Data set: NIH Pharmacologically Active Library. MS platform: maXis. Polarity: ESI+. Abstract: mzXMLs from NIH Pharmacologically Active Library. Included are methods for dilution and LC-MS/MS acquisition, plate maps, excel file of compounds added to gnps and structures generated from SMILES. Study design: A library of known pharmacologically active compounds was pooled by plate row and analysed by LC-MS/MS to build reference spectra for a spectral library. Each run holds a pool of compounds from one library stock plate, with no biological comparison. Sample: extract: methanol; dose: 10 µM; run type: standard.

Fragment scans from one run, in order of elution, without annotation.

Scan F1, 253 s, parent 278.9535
strong (>30%): 109.031 124.049 151.037
medium (5-30%): 108.904 111.061 116.968 120.879 123.858 125.051 126.061 137.022 152.043 152.956 152.993 154.063 168.857 181.090 182.087 184.108 184.883 189.066 190.926 192.011 194.990 195.872 197.111 206.953 207.096 208.013 219.115 228.036 231.918 235.934 235.956 253.963 263.917

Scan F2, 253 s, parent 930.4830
strong (>30%): 322.179 323.182
medium (5-30%): 56.072 110.092 110.108 113.912 136.831 155.142 159.858 167.086 180.929 192.100 322.093 323.388 324.192 330.853 433.015 464.045 496.714 511.271 522.730 570.784 578.236 589.258 613.929 635.313 640.798 662.057 671.131 702.842 789.781 849.413 923.041 927.249 928.257 930.478

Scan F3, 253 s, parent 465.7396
strong (>30%): 167.086 322.181 323.180
medium (5-30%): 110.097 111.100 136.969 149.080 157.906 168.085 173.057 191.044 221.096 223.119 242.118 242.146 253.092 266.029 270.964 279.133 284.207 292.848 317.878 320.149 327.369 337.804 338.141 343.068 351.136 351.165 360.782 362.334 367.161 369.166 377.117 405.219 439.949

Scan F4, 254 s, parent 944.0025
strong (>30%): 322.180
medium (5-30%): 153.015 153.150 323.185 324.186 649.339
weak (<5%): 45.902 80.989 110.098 114.031 129.995 146.896 151.123 153.134 167.090 168.090 178.945 191.096 256.236 313.222 324.152 355.175 365.211 391.148 401.167 438.893 451.352 454.890 460.186 492.854 518.837 592.228 592.260 630.716 646.727 943.997

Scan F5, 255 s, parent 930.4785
strong (>30%): 322.178 323.185
medium (5-30%): 110.098 140.972 212.055 242.165 244.882 249.115 264.269 289.733 292.828 304.123 322.008 324.165 324.190 325.183 328.836 333.047 365.219 366.241 367.020 403.966 429.854 538.404 550.908 554.230 557.773 567.243 578.255 582.264 589.292 623.304 635.303 636.688 702.901 781.152

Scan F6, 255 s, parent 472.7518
strong (>30%): 322.180 323.180
medium (5-30%): 84.877 93.102 97.067 101.115 109.062 110.097 111.098 119.050 144.080 145.985 159.087 164.073 165.072 166.083 167.082 168.087 176.060 183.050 189.080 190.091 195.082 201.088 206.083 224.921 238.097 239.096 251.107 253.084 266.116 269.122 310.112 361.149 382.174 431.164

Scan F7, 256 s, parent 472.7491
strong (>30%): 110.096 167.081 322.177
medium (5-30%): 81.057 143.042 145.061 145.135 153.146 160.073 166.073 176.087 177.049 178.094 187.003 189.110 191.096 201.161 205.107 208.045 221.022 222.121 225.046 226.955 227.106 229.925 236.940 295.911 310.697 323.180 323.219 324.207 327.174 348.723 381.181 424.190 431.192

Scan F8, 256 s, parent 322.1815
strong (>30%): 124.052 135.045 139.093 167.083
medium (5-30%): 99.089 101.104 105.067 107.051 108.090 109.029 111.094 117.074 129.102 137.064 137.116 151.037 152.150 157.089 162.844 165.063 166.077 166.114 168.089 174.098 183.146 199.114 204.085 213.128 229.927 237.087 264.130 271.170 277.174 297.231 297.904 299.941

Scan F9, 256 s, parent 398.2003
strong (>30%): 98.982 103.037 126.084 167.087 180.095 186.111 195.132 206.040 210.879 223.095 234.096 288.068 295.186 296.888 300.896 301.117 313.232 322.179 342.241 343.967 351.199 359.245
medium (5-30%): 236.052 332.223 341.232

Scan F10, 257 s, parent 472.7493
strong (>30%): 167.084 322.179
medium (5-30%): 110.096 111.096 128.109 135.000 135.044 159.101 160.054 160.075 166.077 168.092 169.095 176.073 180.094 183.058 192.116 203.067 207.082 210.102 239.105 241.109 265.126 267.094 310.150 315.953 321.714 323.181 380.091 381.181 401.167 416.201 419.175 429.156 453.133 464.198

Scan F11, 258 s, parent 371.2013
strong (>30%): 117.070 138.097 160.111 161.114 209.123 297.192
medium (5-30%): 69.964 91.053 109.087 110.098 110.112 111.100 115.052 139.092 155.177 168.025 191.118 195.034 202.807 206.112 208.113 209.045 210.140 235.151 258.176 267.912 283.144 298.197 299.213 311.062 313.200 325.186 328.093 368.359

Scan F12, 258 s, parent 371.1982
strong (>30%): 110.095 117.068 160.111 206.116 209.128
medium (5-30%): 62.052 92.053 108.133 114.923 115.030 115.051 118.068 135.105 138.088 143.059 143.094 164.969 167.085 170.202 174.093 188.109 192.223 193.138 201.104 203.173 208.070 213.195 257.892 258.922 270.128 291.120 297.198 298.195 299.203 356.165 371.195

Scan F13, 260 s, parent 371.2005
strong (>30%): 91.055 110.096 117.068 160.112 206.114 209.126 297.193
medium (5-30%): 89.985 99.058 102.054 103.136 104.045 110.119 115.054 116.962 118.073 124.162 128.102 137.102 138.090 141.019 155.085 177.145 208.125 209.010 209.096 210.122 215.068 215.992 234.002 235.875 246.086 298.209 340.921

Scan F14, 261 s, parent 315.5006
strong (>30%): 107.048 167.085
medium (5-30%): 110.097 115.053 121.064 128.106 131.047 133.065 135.044 137.065 139.123 141.131 152.061 158.068 160.075 161.084 165.068 168.086 174.091 189.081 190.089 191.093 193.069 204.103 205.074 208.091 212.078 219.079 224.081 228.104 234.107 247.073 267.107 279.101 281.119 295.090

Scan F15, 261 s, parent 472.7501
strong (>30%): 110.097 167.085 174.091 322.179 323.183 381.179
medium (5-30%): 111.099 146.096 152.061 162.090 165.070 168.089 175.093 176.104 190.086 191.090 363.171 382.183
weak (<5%): 144.080 145.088 147.097 148.074 160.074 161.082 166.076 177.075 205.105 213.092 320.127 323.110 324.180 338.138 350.148 364.174 366.164 389.178

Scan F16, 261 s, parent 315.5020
strong (>30%): 110.096 152.062 165.068 167.084 174.094
medium (5-30%): 107.048 115.054 121.065 128.059 128.105 129.068 132.059 135.043 143.083 145.063 155.085 160.075 167.046 168.088 175.102 189.074 190.082 191.093 192.095 202.077 204.098 207.086 213.093 222.111 235.077 248.126 251.066 253.078 269.113 284.109 285.083

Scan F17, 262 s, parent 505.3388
strong (>30%): 505.334
medium (5-30%): 136.113 147.072 149.099 209.123 214.933 226.003 234.889 235.072 235.145 236.156 244.039 252.905 258.900 271.157 277.897 278.790 307.848 313.193 316.746 331.212 343.122 347.100 350.870 352.943 368.883 371.863 383.124 391.128 397.198 399.971 413.927 427.875 441.176 446.817 451.470

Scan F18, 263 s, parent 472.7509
strong (>30%): 110.096 167.085 174.091 322.179 381.179
medium (5-30%): 146.095 152.061 168.089 176.106 190.086 191.093 192.100 323.182 382.183
weak (<5%): 111.099 128.106 162.090 163.074 165.069 166.078 175.094 177.077 204.101 239.106 251.108 322.124 323.128 324.178 335.139 337.124 338.147 350.140 365.182 369.146 383.188 396.207

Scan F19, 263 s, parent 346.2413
strong (>30%): 53.927 91.058 92.060 103.055 105.069 110.091 125.967 128.106 129.107 135.923 141.885 146.117 150.004 160.972 171.005 174.119 195.113 216.114 218.199 221.167 241.975 244.076 249.048 276.141 286.136 328.226

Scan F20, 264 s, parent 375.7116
strong (>30%): 123.009 128.108 133.987 137.063 151.069 156.133 184.172 211.038 221.106 230.069 258.839 270.096 280.058 280.175 335.139 338.152 340.186 341.237 356.177
medium (5-30%): 191.083 284.354 325.043

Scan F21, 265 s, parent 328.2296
strong (>30%): 110.096 152.058 167.084 206.078 322.179
medium (5-30%): 91.054 107.048 115.055 121.064 122.070 128.106 135.044 153.064 165.069 166.078 168.088 171.081 175.094 188.082 190.082 191.089 195.076 204.069 205.103 207.074 211.073 212.074 219.080 222.108 235.075 248.079 253.087 289.127 299.124 309.103 323.180

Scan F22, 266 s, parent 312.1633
strong (>30%): 110.097 121.062 132.084 141.068 152.062 161.071 167.085 168.090 169.059 182.074 190.094 199.108 204.102 207.078 236.115
medium (5-30%): 128.057 128.103 151.125 153.066 162.093 165.069 174.092 180.065 188.085 191.066 193.066 227.043 230.076 235.090 237.113 240.112 252.142 269.057 283.099 293.185 301.083

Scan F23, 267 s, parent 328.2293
strong (>30%): 91.055 110.097 128.103 165.070 166.072 167.084 185.119 238.105
medium (5-30%): 114.091 121.851 126.003 131.112 135.045 139.052 140.000 143.946 146.024 163.078 171.081 174.090 176.052 177.081 200.084 205.072 206.123 222.096 228.093 232.121 239.099 241.193 242.078 251.082 270.076 281.122 322.183 323.176

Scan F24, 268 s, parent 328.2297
strong (>30%): 107.051 110.095 167.086 328.230
medium (5-30%): 93.984 105.068 110.023 117.128 121.072 126.092 128.108 141.072 145.064 152.061 161.084 167.056 169.077 174.092 175.079 175.101 178.080 189.073 190.118 192.073 205.104 210.111 213.088 224.078 236.040 239.110 247.074 250.112 278.093 302.130 311.299 322.184

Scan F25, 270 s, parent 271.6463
strong (>30%): 60.968 96.093 105.071 107.051 109.046 110.047 112.036 115.034 124.071 135.899 139.085 143.066 145.874 156.031 158.986 165.067 167.085 169.087 184.107 185.110 188.112 202.142 214.094 217.077 218.891 219.097 220.103 220.791 221.106 222.104 247.123 253.015
medium (5-30%): 135.042 140.129 179.203 206.086

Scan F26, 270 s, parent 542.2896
strong (>30%): 219.101 247.122 248.122 322.182
medium (5-30%): 55.953 95.015 108.077 110.097 148.089 150.971 164.047 167.088 211.099 223.092 245.066 247.919 249.121 253.148 287.025 293.144 293.891 298.897 321.304 323.187 324.168 335.135 338.858 358.186 359.015 362.019 404.946 420.795 425.060 443.508 451.482 494.361

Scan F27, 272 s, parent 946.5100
strong (>30%): 322.179 323.179
medium (5-30%): 85.086 108.065 110.100 178.110 191.088 205.098 230.885 324.188 357.071 400.186 485.190 541.094 557.815 625.393 649.323 686.396 748.795
weak (<5%): 61.952 107.969 153.138 280.188 283.281 325.280 365.226 397.757 516.319 546.781 609.149 638.326 646.852 649.426 711.692 715.727 944.203

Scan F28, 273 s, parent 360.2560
strong (>30%): 110.096 142.123 328.222 360.252
medium (5-30%): 61.896 90.041 91.062 92.062 95.085 105.069 117.067 126.093 128.104 131.087 133.067 133.927 143.120 160.129 171.894 173.131 174.140 179.025 192.958 193.005 202.895 212.925 213.803 216.890 299.221 304.918 306.174 309.814 310.070 319.046 324.329 330.227

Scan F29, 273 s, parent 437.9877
strong (>30%): 201.042
medium (5-30%): 109.037 124.050 127.042 130.040 132.962 133.077 134.027 136.039 137.023 146.038 155.036 158.023 160.037 161.023 172.041 173.044 176.047 183.030 186.017 187.023 188.030 202.042 203.043 241.066 250.177 251.066 254.083 267.924 293.056 295.928 296.041 301.970 302.942 310.065 327.940

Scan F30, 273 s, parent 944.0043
strong (>30%): 322.178 323.192
medium (5-30%): 107.970 110.096 147.981 153.060 161.152 165.005 174.974 176.184 183.037 250.180 322.029 322.769 323.030 436.923 481.965 489.889 500.924 503.932 513.948 515.904 521.861 524.953 572.002 589.316 590.979 591.269 592.601 609.872 625.433 633.884 643.925 649.310 741.445 900.086

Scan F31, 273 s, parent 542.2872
strong (>30%): 74.952 201.040 205.969 219.103 245.206 247.130 301.923 322.191 324.197 325.208 463.119 499.926
medium (5-30%): 159.152 167.080 186.011 188.033 202.114 224.978 245.899 249.124 250.174 266.068 284.063 288.008 321.990 323.187 331.973 342.050 342.930 386.048 454.932 464.924 497.890 500.883 539.383 540.387

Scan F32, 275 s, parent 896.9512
strong (>30%): 459.965
medium (5-30%): 188.035 216.012 238.115 265.030 284.070 308.992 310.838 322.022 328.952 340.985 353.014 364.227 384.989 424.482 437.985 438.973 456.462 456.950 459.520 460.972 465.942 465.985 466.100 466.473 468.093 468.261 468.929 472.046 472.937 474.970 483.448 493.906 598.533 627.881 652.958

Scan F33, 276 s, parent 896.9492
strong (>30%): 459.963
medium (5-30%): 127.864 186.024 207.004 224.903 225.011 230.064 264.020 349.989 350.658 358.989 456.959 457.937 460.958 461.969 464.933 465.957 466.463 466.968 468.958 474.964 475.468 663.978 700.860
weak (<5%): 124.055 189.031 216.023 246.970 267.066 273.933 301.971 320.716 457.474 460.818 475.950 477.980

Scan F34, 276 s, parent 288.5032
strong (>30%): 137.023 246.982 273.875
medium (5-30%): 48.939 67.919 105.036 109.031 113.005 129.007 132.119 138.017 147.976 149.980 152.007 166.867 175.058 175.984 184.056 186.013 187.016 187.060 188.034 194.010 212.005 213.032 215.988 221.875 228.967 229.967 230.015 233.126 245.122 247.985 250.053 264.995

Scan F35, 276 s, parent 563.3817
strong (>30%): 83.084 139.078 149.024 165.993 174.959 175.997 256.982 260.025 271.153 273.176 287.994 296.014 296.230 318.023 318.048 323.957 343.424 348.875 348.976 385.044 386.028 387.241 390.231 409.316 433.937 437.422 445.271 449.544 475.467 503.350 505.325 511.933 523.964 540.641 560.022 561.390

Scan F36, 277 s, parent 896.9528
strong (>30%): 459.961
medium (5-30%): 172.040 225.008 227.006 252.775 270.024 286.021 302.798 307.977 340.992 349.035 353.983 381.015 456.958 457.471 459.878 460.969 461.952 462.008 464.958 465.955 466.453 466.940 467.963 471.736 474.960 475.464 475.966 477.975 657.955
weak (<5%): 124.055 202.037 249.950 288.910 437.958 598.969

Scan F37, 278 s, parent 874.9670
strong (>30%): 188.031 201.039 437.980 439.009
medium (5-30%): 115.986 119.879 124.052 136.040 137.026 155.026 176.045 183.026 189.039 190.036 201.178 202.046 229.264 239.058 256.134 285.070 296.929 301.976 303.956 311.071 312.070 314.204 327.869 327.944 327.949 375.838 382.983 396.948 436.993 438.205 438.970 466.951

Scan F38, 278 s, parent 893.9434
strong (>30%): 459.964 474.962
medium (5-30%): 188.044 192.980 201.065 202.048 210.992 221.063 225.011 243.986 245.078 250.180 255.147 261.082 306.139 327.959 338.983 340.985 349.993 362.224 377.132 437.982 439.047 456.948 457.456 460.965 465.956 466.019 466.122 466.467 475.470 475.953 645.865 650.862 676.960 786.456

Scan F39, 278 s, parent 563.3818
strong (>30%): 563.375
weak (<5%): 148.985 206.052 235.973 250.174 284.157 291.131 299.848 317.030 337.921 347.995 348.998 349.035 354.171 382.906 385.051 386.055 400.465 402.931 420.212 436.133 438.835 452.520 455.148 456.874 458.049 475.350 488.396 496.448 502.569 511.965 517.650 528.681 534.647 542.531 560.541

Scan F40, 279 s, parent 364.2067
strong (>30%): 364.203
medium (5-30%): 64.968 84.873 91.053 92.027 94.024 98.097 101.919 110.092 117.065 118.043 137.027 146.072 147.074 147.115 148.073 161.845 162.066 164.084 165.082 166.080 174.966 189.055 204.017 209.037 220.041 244.938 250.174 252.149 271.901 281.108 304.165
